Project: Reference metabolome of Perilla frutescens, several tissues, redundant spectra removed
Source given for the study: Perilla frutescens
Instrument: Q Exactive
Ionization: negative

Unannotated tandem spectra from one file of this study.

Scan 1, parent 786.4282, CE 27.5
mz = { 61.9883 };
ab = { 100 };

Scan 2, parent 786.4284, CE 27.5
mz = { 61.9883 };
ab = { 100 };

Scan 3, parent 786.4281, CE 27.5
mz = { 61.9883 };
ab = { 100 };

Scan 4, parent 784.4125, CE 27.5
mz = { 61.9883 };
ab = { 100 };

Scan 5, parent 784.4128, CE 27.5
mz = { 61.9883 };
ab = { 100 };

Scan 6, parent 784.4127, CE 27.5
mz = { 61.9883 };
ab = { 100 };

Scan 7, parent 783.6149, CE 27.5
mz = { 453.3375, 454.3404, 61.9884 };
ab = { 100, 21, 10 };

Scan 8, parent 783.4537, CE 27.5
mz = { 277.2171, 209.1183, 278.2209, 253.0930, 227.1285, 210.1207, 235.0820, 61.9884, 59.0137, 71.0137 };
ab = { 100, 76, 12, 9, 9, 6, 5, 5, 3, 3 };

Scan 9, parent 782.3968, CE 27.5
mz = { 471.3478, 61.9883, 472.3513, 59.0138, 161.0243, 73.0295, 101.0247, 135.0457, 71.0138 };
ab = { 100, 79, 21, 4, 3, 2, 2, 2, 2 };

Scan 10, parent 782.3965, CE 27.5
mz = { 61.9883, 471.3481, 615.3905, 472.3516, 59.0138, 616.3950, 71.0138, 101.0245, 73.0294 };
ab = { 100, 13, 13, 3, 3, 3, 3, 3, 2 };

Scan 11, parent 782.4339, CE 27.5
mz = { 61.9883 };
ab = { 100 };

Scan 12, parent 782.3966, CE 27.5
mz = { 471.3478, 61.9883, 472.3515, 59.0138, 161.0246, 73.0294, 101.0245, 71.0138 };
ab = { 100, 91, 18, 5, 5, 3, 3, 2 };
